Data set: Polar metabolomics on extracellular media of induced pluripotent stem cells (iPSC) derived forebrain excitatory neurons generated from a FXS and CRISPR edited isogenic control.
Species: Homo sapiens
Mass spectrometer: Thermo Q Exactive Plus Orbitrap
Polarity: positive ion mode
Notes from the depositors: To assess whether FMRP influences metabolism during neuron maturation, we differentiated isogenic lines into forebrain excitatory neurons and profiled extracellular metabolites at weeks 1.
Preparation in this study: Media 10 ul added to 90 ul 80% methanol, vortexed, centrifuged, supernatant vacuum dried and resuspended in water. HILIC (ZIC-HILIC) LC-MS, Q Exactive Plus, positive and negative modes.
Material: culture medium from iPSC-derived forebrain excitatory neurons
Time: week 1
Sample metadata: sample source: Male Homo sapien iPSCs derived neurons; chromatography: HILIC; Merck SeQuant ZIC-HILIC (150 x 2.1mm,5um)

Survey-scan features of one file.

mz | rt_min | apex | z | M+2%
72.081 | 10.14 | 1.1e6 | - | -
110.072 | 10.17 | 2.9e6 | - | -
337.171 | 10.17 | 2.3e6 | 1 | 2
86.097 | 10.19 | 1.6e6 | - | -
116.071 | 10.22 | 3.7e6 | - | -
74.097 | 10.26 | 6.5e6 | - | -
105.111 | 10.26 | 5.0e6 | - | -
123.041 | 10.34 | 1.3e6 | 1 | -
265.112 | 10.36 | 1.6e7 | 1 | 5
144.048 | 10.36 | 2.5e6 | - | -
110.072 | 10.36 | 2.4e6 | - | -
122.071 | 10.38 | 5.9e6 | 1 | -
123.041 | 10.46 | 1.2e6 | - | -
88.076 | 10.48 | 3.0e6 | - | -
140.082 | 10.53 | 9.6e5 | - | -
90.092 | 10.53 | 6.5e5 | - | -
105.111 | 10.55 | 8.4e5 | - | -
111.056 | 10.55 | 6.5e5 | - | -
110.072 | 10.58 | 2.0e6 | - | -
74.097 | 10.60 | 7.3e6 | 1 | -
123.041 | 10.63 | 1.1e6 | - | -
136.062 | 10.63 | 7.3e5 | - | -
111.092 | 10.63 | 5.4e5 | - | -
88.076 | 10.65 | 3.1e6 | - | -
132.102 | 10.65 | 1.6e6 | - | -
90.092 | 10.65 | 6.4e5 | - | -
74.097 | 10.72 | 7.0e6 | 1 | -
123.041 | 10.77 | 1.1e6 | - | -
72.081 | 10.77 | 1.0e6 | - | -
203.150 | 10.77 | 7.3e5 | 1 | -
136.062 | 10.80 | 7.3e5 | - | -
110.072 | 10.87 | 1.8e6 | - | -
132.102 | 10.97 | 1.8e6 | - | -
86.097 | 10.97 | 1.3e6 | - | -
136.062 | 11.02 | 8.1e5 | - | -
111.092 | 11.02 | 5.6e5 | - | -
88.076 | 11.11 | 3.2e6 | - | -
74.097 | 11.28 | 8.0e6 | - | -
111.092 | 11.36 | 5.3e5 | - | -
74.097 | 11.38 | 8.1e6 | 1 | -
95.061 | 11.41 | 5.3e5 | - | -
123.041 | 11.45 | 1.1e6 | 1 | -
132.102 | 11.48 | 1.6e6 | - | -
123.041 | 11.60 | 1.1e6 | - | -
133.097 | 11.62 | 9.2e5 | 1 | -
90.092 | 11.65 | 6.1e5 | - | -
111.092 | 11.67 | 6.0e5 | - | -
136.062 | 11.70 | 7.4e5 | - | -
132.102 | 11.74 | 1.4e6 | - | -
74.097 | 11.87 | 8.7e6 | - | -
74.097 | 12.03 | 9.9e6 | - | -
132.102 | 12.03 | 1.4e6 | - | -
111.092 | 12.03 | 6.5e5 | - | -
88.076 | 12.06 | 3.3e6 | - | -
90.092 | 12.06 | 6.7e5 | - | -
74.097 | 12.13 | 9.6e6 | - | -
123.041 | 12.23 | 1.2e6 | - | -
74.097 | 12.25 | 1.0e7 | - | -
132.102 | 12.25 | 1.4e6 | - | -
90.092 | 12.28 | 6.5e5 | - | -
136.062 | 12.30 | 6.8e5 | - | -
104.107 | 12.33 | 1.2e6 | - | -
144.982 | 12.35 | 1.2e6 | - | -
111.092 | 12.35 | 6.7e5 | - | -
74.097 | 12.45 | 1.1e7 | - | -
132.102 | 12.47 | 1.4e6 | - | -
113.108 | 12.47 | 1.1e6 | - | -
136.062 | 12.47 | 7.1e5 | - | -
90.092 | 12.52 | 6.2e5 | - | -
84.081 | 12.57 | 2.9e6 | - | -
104.107 | 12.57 | 8.2e5 | - | -
114.092 | 12.57 | 5.8e5 | - | -
251.160 | 12.59 | 7.9e6 | 1 | 1
137.071 | 12.59 | 8.8e5 | - | -
132.102 | 12.61 | 1.2e6 | - | -
233.149 | 12.61 | 8.0e5 | 1 | -
462.248 | 12.61 | 7.6e5 | 1 | 4
74.097 | 12.64 | 1.2e7 | - | -
88.076 | 12.66 | 3.1e6 | - | -
86.097 | 12.66 | 9.8e5 | - | -
104.107 | 12.66 | 9.3e5 | - | -
110.072 | 12.66 | 7.6e5 | - | -
129.102 | 12.66 | 6.9e5 | - | -
90.092 | 12.66 | 6.8e5 | - | -
72.081 | 12.69 | 1.0e6 | - | -
191.077 | 12.69 | 7.1e5 | 1 | -
147.113 | 12.71 | 1.8e7 | 1 | -
130.086 | 12.71 | 1.3e7 | 1 | -
234.077 | 12.71 | 1.0e6 | 1 | -
191.103 | 12.71 | 6.7e5 | 1 | -
84.081 | 12.74 | 6.0e6 | 1 | -
131.090 | 12.74 | 8.6e5 | 1 | -
129.102 | 12.74 | 8.5e5 | 1 | -
136.062 | 12.74 | 5.8e5 | - | -
358.200 | 12.76 | 1.3e6 | 1 | 4
84.081 | 12.81 | 5.3e6 | - | -
111.092 | 12.81 | 6.5e5 | - | -
88.076 | 12.86 | 3.3e6 | 1 | -
137.071 | 12.86 | 1.8e6 | 1 | -
113.108 | 12.86 | 1.1e6 | - | -
123.041 | 12.88 | 9.8e5 | 1 | -
74.097 | 12.93 | 1.2e7 | - | -
72.081 | 12.93 | 9.5e5 | - | -
132.102 | 13.02 | 1.2e6 | - | -
74.097 | 13.14 | 1.1e7 | - | -
132.102 | 13.17 | 1.2e6 | - | -
113.108 | 13.17 | 1.1e6 | - | -
111.092 | 13.17 | 6.6e5 | - | -
74.097 | 13.19 | 1.2e7 | - | -
146.980 | 13.19 | 9.2e5 | 1 | -
90.092 | 13.19 | 6.8e5 | - | -
175.119 | 13.24 | 5.1e7 | 1 | -
181.139 | 13.24 | 1.3e6 | - | -
130.098 | 13.24 | 6.7e5 | 1 | -
219.109 | 13.24 | 6.3e5 | - | -
158.092 | 13.24 | 6.2e5 | - | -
197.101 | 13.27 | 8.4e5 | 1 | -
88.076 | 13.31 | 3.3e6 | - | -
386.206 | 13.31 | 1.5e6 | - | -
86.097 | 13.31 | 8.5e5 | - | -
176.116 | 13.31 | 7.5e5 | 1 | -
111.092 | 13.31 | 7.1e5 | - | -
136.062 | 13.31 | 6.0e5 | - | -
130.098 | 13.34 | 6.3e5 | - | -
123.040 | 13.41 | 1.1e6 | - | -
112.087 | 13.46 | 7.7e5 | - | -
111.092 | 13.48 | 5.9e5 | - | -
136.062 | 13.48 | 5.6e5 | - | -
74.097 | 13.55 | 1.3e7 | - | -
111.092 | 13.60 | 6.5e5 | - | -
144.982 | 13.63 | 2.0e6 | - | -
123.041 | 13.63 | 1.2e6 | 1 | -
90.092 | 13.65 | 7.0e5 | - | -
112.087 | 13.67 | 8.6e5 | 1 | -
132.102 | 13.72 | 1.1e6 | - | -
136.062 | 13.72 | 5.6e5 | - | -
74.097 | 13.82 | 1.3e7 | - | -
132.102 | 13.84 | 1.0e6 | - | -
123.040 | 13.89 | 1.2e6 | 1 | -
111.092 | 13.89 | 7.0e5 | - | -
74.097 | 13.92 | 1.3e7 | - | -
139.123 | 13.94 | 9.7e5 | - | -
74.097 | 13.96 | 1.4e7 | - | -
90.092 | 13.96 | 7.5e5 | - | -
136.062 | 13.96 | 6.2e5 | - | -
111.092 | 14.01 | 6.6e5 | - | -
132.102 | 14.09 | 1.1e6 | - | -
136.062 | 14.13 | 6.2e5 | - | -
74.097 | 14.18 | 1.3e7 | - | -
111.092 | 14.21 | 6.5e5 | - | -
132.102 | 14.30 | 1.1e6 | - | -
123.041 | 14.33 | 1.2e6 | - | -
112.087 | 14.33 | 5.4e5 | - | -
88.076 | 14.35 | 3.8e6 | - | -
90.092 | 14.35 | 8.0e5 | - | -
132.102 | 14.40 | 1.2e6 | - | -
123.041 | 14.50 | 1.1e6 | - | -
90.092 | 14.52 | 7.2e5 | - | -
136.062 | 14.55 | 6.5e5 | - | -
111.092 | 14.57 | 6.5e5 | - | -
123.041 | 14.76 | 1.1e6 | - | -
111.092 | 14.79 | 6.6e5 | - | -
111.092 | 14.86 | 6.2e5 | - | -
114.092 | 14.86 | 5.5e5 | - | -
74.097 | 14.88 | 1.4e7 | - | -
88.076 | 14.88 | 3.8e6 | - | -
132.102 | 14.91 | 1.1e6 | - | -
132.102 | 14.98 | 9.4e5 | - | -
74.097 | 15.01 | 1.4e7 | - | -
123.040 | 15.05 | 1.2e6 | - | -
111.092 | 15.13 | 7.1e5 | - | -
132.102 | 15.15 | 9.6e5 | - | -
123.041 | 15.22 | 1.2e6 | - | -
136.062 | 15.25 | 6.2e5 | - | -
132.102 | 15.32 | 1.1e6 | - | -
123.040 | 15.47 | 1.2e6 | - | -
132.102 | 15.59 | 9.5e5 | - | -
136.062 | 15.59 | 6.1e5 | - | -
74.097 | 15.63 | 1.4e7 | - | -
74.097 | 15.76 | 1.5e7 | - | -
88.076 | 15.78 | 3.9e6 | - | -
123.040 | 15.78 | 1.1e6 | - | -
90.092 | 15.78 | 8.2e5 | - | -
111.092 | 15.85 | 9.9e5 | - | -
114.092 | 15.85 | 5.7e5 | - | -
74.097 | 15.88 | 1.5e7 | - | -
123.040 | 15.93 | 1.2e6 | - | -
114.092 | 15.97 | 5.8e5 | - | -
74.097 | 16.02 | 1.5e7 | - | -
88.076 | 16.02 | 3.8e6 | - | -
123.055 | 16.05 | 7.5e5 | - | -
123.055 | 16.19 | 6.3e5 | - | -
74.097 | 16.31 | 1.5e7 | - | -
136.062 | 16.31 | 5.8e5 | - | -
74.097 | 16.36 | 1.5e7 | - | -
88.076 | 16.36 | 3.9e6 | - | -
132.102 | 16.41 | 9.3e5 | - | -
